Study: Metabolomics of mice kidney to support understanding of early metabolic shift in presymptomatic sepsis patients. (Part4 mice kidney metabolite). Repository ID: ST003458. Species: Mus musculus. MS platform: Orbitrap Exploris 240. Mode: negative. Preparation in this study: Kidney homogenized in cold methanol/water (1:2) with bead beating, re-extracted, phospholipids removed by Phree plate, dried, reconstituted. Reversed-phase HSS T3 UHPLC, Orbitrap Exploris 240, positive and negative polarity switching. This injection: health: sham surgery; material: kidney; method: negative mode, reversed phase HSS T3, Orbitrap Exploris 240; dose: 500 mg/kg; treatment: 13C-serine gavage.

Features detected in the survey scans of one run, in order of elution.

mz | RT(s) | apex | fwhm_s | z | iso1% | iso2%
171.116 | 332 | 1.9e5 | 3 | - | - | -
513.129 | 332 | 1.9e5 | 3 | 1 | 28 | -
118.993 | 332 | 1.6e5 | 19 | - | - | -
263.026 | 332 | 1.6e5 | 4 | - | - | -
570.284 | 332 | 1.5e5 | 3 | - | - | -
386.040 | 332 | 1.4e5 | 4 | - | - | -
304.079 | 332 | 1.3e5 | 3 | - | - | -
331.030 | 332 | 1.2e5 | 4 | - | - | -
460.214 | 332 | 9.7e4 | 3 | - | - | -
262.018 | 332 | 9.7e4 | 3 | - | - | -
591.106 | 332 | 9.1e4 | 3 | - | - | -
316.057 | 332 | 8.6e4 | 3 | - | - | -
433.133 | 332 | 7.7e4 | 3 | - | - | -
399.172 | 332 | 7.5e4 | 3 | - | - | -
306.028 | 332 | 7.1e4 | 3 | - | - | -
322.998 | 332 | 6.3e4 | 3 | - | - | -
272.047 | 332 | 6.1e4 | 3 | - | - | -
684.279 | 332 | 5.9e4 | 3 | - | - | -
141.936 | 332 | 4.8e4 | 6 | - | - | -
508.009 | 332 | 4.6e4 | 3 | - | - | -
288.156 | 332 | 4.0e4 | 3 | - | - | -
376.011 | 332 | 1.8e5 | 4 | - | - | -
463.982 | 332 | 1.3e5 | 3 | - | - | -
316.038 | 332 | 1.2e5 | 3 | - | - | -
315.049 | 332 | 1.0e5 | 4 | - | - | -
386.005 | 332 | 8.9e4 | 3 | - | - | -
335.043 | 332 | 8.5e4 | 4 | - | - | -
557.154 | 332 | 7.5e4 | 3 | - | - | -
375.977 | 332 | 7.2e4 | 3 | - | - | -
503.152 | 332 | 4.5e4 | 5 | - | - | -
378.008 | 332 | 4.2e4 | 4 | - | - | -
609.246 | 333 | 2.8e5 | 2 | - | - | -
550.111 | 333 | 2.8e5 | 3 | 1 | 24 | -
426.089 | 333 | 2.3e5 | 3 | - | - | -
392.128 | 333 | 2.1e5 | 3 | - | - | -
504.106 | 333 | 1.5e5 | 2 | - | - | -
434.122 | 333 | 9.9e4 | 4 | - | - | -
320.173 | 333 | 9.4e4 | 3 | - | - | -
324.133 | 333 | 7.4e4 | 4 | - | - | -
481.116 | 333 | 7.3e4 | 3 | - | - | -
382.099 | 333 | 4.4e4 | 3 | - | - | -
555.192 | 334 | 2.4e5 | 2 | - | - | -
435.111 | 334 | 1.6e5 | 3 | - | - | -
453.169 | 334 | 1.4e5 | 3 | - | - | -
427.096 | 334 | 1.3e5 | 3 | - | - | -
669.184 | 334 | 1.2e5 | 3 | - | - | -
505.113 | 334 | 9.1e4 | 3 | - | - | -
488.199 | 334 | 5.1e4 | 2 | - | - | -
472.096 | 334 | 4.8e4 | 3 | - | - | -
402.149 | 334 | 4.3e4 | 4 | - | - | -
426.072 | 334 | 2.6e5 | 3 | 1 | 27 | -
583.118 | 334 | 2.5e5 | 3 | - | - | -
661.134 | 334 | 2.4e5 | 3 | - | - | -
497.062 | 334 | 2.3e5 | 3 | - | - | -
147.045 | 334 | 2.2e5 | 3 | - | - | -
312.951 | 334 | 2.0e5 | 3 | - | - | -
351.005 | 334 | 1.9e5 | 3 | - | - | -
318.010 | 334 | 1.8e5 | 3 | - | - | -
186.077 | 334 | 1.7e5 | 3 | - | - | -
254.976 | 334 | 1.7e5 | 3 | - | - | -
421.044 | 334 | 1.4e5 | 3 | - | - | -
377.989 | 334 | 1.4e5 | 3 | - | - | -
420.035 | 334 | 1.3e5 | 3 | - | - | -
374.049 | 334 | 1.3e5 | 3 | - | - | -
232.059 | 334 | 1.2e5 | 3 | - | - | -
322.980 | 334 | 1.2e5 | 3 | - | - | -
431.076 | 334 | 1.2e5 | 3 | - | - | -
117.056 | 334 | 1.1e5 | 3 | - | - | -
441.045 | 334 | 1.0e5 | 3 | - | - | -
253.968 | 334 | 1.0e5 | 3 | - | - | -
472.077 | 334 | 1.0e5 | 3 | - | - | -
297.939 | 334 | 9.9e4 | 3 | - | - | -
280.041 | 334 | 9.2e4 | 3 | - | - | -
293.939 | 334 | 8.5e4 | 3 | - | - | -
246.994 | 334 | 8.2e4 | 3 | - | - | -
575.005 | 334 | 8.0e4 | 3 | - | - | -
316.963 | 334 | 7.8e4 | 3 | - | - | -
326.992 | 334 | 7.8e4 | 3 | - | - | -
306.999 | 334 | 7.6e4 | 3 | - | - | -
421.927 | 334 | 7.0e4 | 3 | - | - | -
294.030 | 334 | 6.3e4 | 3 | - | - | -
399.114 | 334 | 6.2e4 | 3 | - | - | -
297.978 | 334 | 5.7e4 | 4 | - | - | -
308.007 | 334 | 5.6e4 | 3 | - | - | -
256.973 | 334 | 5.5e4 | 3 | - | - | -
314.948 | 334 | 5.5e4 | 3 | - | - | -
282.007 | 334 | 5.5e4 | 3 | - | - | -
353.020 | 334 | 4.6e4 | 3 | - | - | -
307.968 | 334 | 4.5e4 | 3 | - | - | -
499.959 | 334 | 4.4e4 | 3 | - | - | -
263.996 | 334 | 4.2e4 | 4 | - | - | -
255.965 | 334 | 4.1e4 | 3 | - | - | -
287.949 | 334 | 4.1e4 | 3 | - | - | -
358.976 | 334 | 3.9e4 | 3 | - | - | -
496.055 | 335 | 2.9e5 | 3 | - | - | -
367.961 | 335 | 1.8e5 | 3 | 1 | 13 | 30
455.932 | 335 | 1.1e5 | 5 | - | - | -
355.000 | 335 | 1.1e5 | 4 | - | - | -
532.032 | 335 | 8.9e4 | 3 | - | - | -
301.933 | 335 | 7.7e4 | 3 | - | - | -
464.044 | 335 | 6.7e4 | 3 | - | - | -
244.130 | 335 | 5.0e4 | 3 | - | - | -
426.929 | 335 | 4.4e4 | 4 | - | - | -
298.965 | 336 | 2.8e5 | 4 | - | - | -
392.035 | 336 | 1.6e5 | 3 | - | - | -
376.981 | 336 | 1.6e5 | 3 | - | - | -
288.937 | 336 | 1.5e5 | 4 | - | - | -
382.006 | 336 | 1.2e5 | 2 | - | - | -
290.934 | 336 | 9.3e4 | 4 | - | - | -
300.963 | 336 | 8.6e4 | 4 | - | - | -
324.913 | 336 | 8.1e4 | 4 | - | - | -
349.868 | 336 | 7.1e4 | 29 | - | - | -
321.972 | 336 | 6.7e4 | 3 | - | - | -
326.911 | 336 | 6.7e4 | 4 | - | - | -
366.952 | 336 | 6.4e4 | 4 | - | - | -
422.987 | 336 | 6.3e4 | 3 | - | - | -
158.908 | 336 | 5.5e4 | 9 | - | - | -
630.866 | 336 | 4.5e4 | 4 | - | - | -
332.992 | 336 | 4.0e4 | 4 | - | - | -
164.836 | 336 | 2.1e5 | 69 | - | - | -
256.955 | 336 | 1.1e5 | 14 | - | - | -
188.987 | 336 | 3.7e4 | 5 | - | - | -
170.833 | 337 | 1.8e5 | 61 | - | - | -
141.868 | 337 | 5.6e4 | 13 | - | - | -
229.874 | 338 | 2.7e5 | 12 | - | - | -
221.842 | 338 | 1.9e5 | 12 | - | - | -
258.146 | 338 | 9.1e4 | 3 | - | - | -
201.124 | 338 | 2.6e5 | 3 | - | - | -
255.822 | 339 | 1.0e5 | 11 | - | - | -
293.114 | 339 | 7.2e4 | 3 | - | - | -
122.894 | 339 | 4.5e4 | 14 | - | - | -
246.965 | 340 | 3.7e4 | 10 | - | - | -
210.950 | 340 | 4.7e4 | 57 | - | - | -
424.058 | 340 | 3.7e4 | 3 | - | - | -
187.109 | 341 | 1.9e5 | 3 | - | - | -
306.008 | 341 | 7.2e4 | 3 | - | - | -
316.036 | 341 | 6.8e4 | 3 | - | - | -
174.829 | 341 | 5.3e4 | 44 | - | - | -
98.907 | 341 | 3.8e4 | 42 | - | - | -
219.845 | 343 | 3.0e5 | 12 | - | - | -
259.816 | 343 | 4.1e4 | 10 | - | - | -
148.879 | 343 | 1.0e5 | 12 | - | - | -
173.926 | 343 | 9.0e4 | 6 | - | - | -
231.135 | 343 | 7.8e4 | 4 | - | - | -
213.873 | 343 | 7.5e4 | 10 | - | - | -
189.870 | 343 | 6.5e4 | 11 | - | - | -
223.902 | 343 | 6.5e4 | 12 | - | - | -
153.913 | 343 | 5.6e4 | 11 | - | - | -
150.876 | 343 | 4.4e4 | 10 | - | - | -
211.918 | 344 | 3.1e5 | 10 | - | - | -
207.931 | 344 | 2.2e5 | 12 | - | - | -
197.902 | 344 | 2.0e5 | 11 | - | - | -
167.928 | 344 | 1.8e5 | 11 | - | - | -
161.850 | 344 | 1.8e5 | 10 | - | - | -
209.834 | 344 | 1.7e5 | 10 | - | - | -
197.808 | 344 | 1.5e5 | 11 | - | - | -
219.863 | 344 | 1.3e5 | 10 | - | - | -
123.902 | 344 | 1.3e5 | 14 | - | - | -
201.889 | 344 | 1.3e5 | 10 | - | - | -
129.867 | 344 | 1.2e5 | 11 | - | - | -
238.875 | 344 | 1.1e5 | 10 | - | - | -
257.819 | 344 | 1.1e5 | 11 | - | - | -
144.923 | 344 | 1.1e5 | 6 | - | - | -
195.811 | 344 | 1.0e5 | 12 | - | - | -
213.915 | 344 | 9.9e4 | 11 | - | - | -
187.873 | 344 | 9.8e4 | 11 | - | - | -
228.846 | 344 | 9.4e4 | 10 | - | - | -
203.886 | 344 | 8.4e4 | 6 | - | - | -
293.885 | 344 | 8.1e4 | 6 | - | - | -
224.895 | 344 | 8.0e4 | 10 | - | - | -
123.878 | 344 | 8.0e4 | 11 | - | - | -
248.903 | 344 | 7.8e4 | 12 | - | - | -
199.899 | 344 | 7.8e4 | 11 | - | - | -
119.908 | 344 | 7.6e4 | 4 | - | - | -
133.907 | 344 | 7.5e4 | 12 | - | - | -
283.856 | 344 | 7.1e4 | 10 | - | - | -
257.913 | 344 | 6.6e4 | 12 | - | - | -
303.913 | 344 | 6.6e4 | 10 | - | - | -
157.899 | 344 | 6.5e4 | 10 | - | - | -
511.793 | 344 | 6.4e4 | 12 | 1 | 27 | -
279.905 | 344 | 6.4e4 | 10 | - | - | -
230.843 | 344 | 6.3e4 | 10 | - | - | -
242.888 | 344 | 6.1e4 | 6 | - | - | -
465.787 | 344 | 5.7e4 | 36 | - | - | -
165.844 | 344 | 5.5e4 | 11 | - | - | -
346.162 | 344 | 5.2e4 | 3 | - | - | -
289.934 | 344 | 5.2e4 | 10 | - | - | -
265.890 | 344 | 4.9e4 | 10 | - | - | -
656.715 | 344 | 4.8e4 | 10 | 1 | 26 | -
285.853 | 344 | 4.8e4 | 6 | - | - | -
101.934 | 344 | 4.4e4 | 4 | - | - | -
159.897 | 344 | 4.2e4 | 4 | - | - | -
143.884 | 344 | 4.1e4 | 10 | - | - | -
185.875 | 344 | 3.7e4 | 6 | - | - | -
163.847 | 345 | 1.8e5 | 11 | - | - | -
131.035 | 345 | 8.8e4 | 2 | - | - | -
593.310 | 347 | 1.2e5 | 3 | 2 | 50 | -
277.119 | 347 | 8.4e4 | 5 | - | - | -
279.135 | 347 | 7.2e4 | 3 | - | - | -
317.020 | 347 | 2.6e5 | 3 | - | - | -
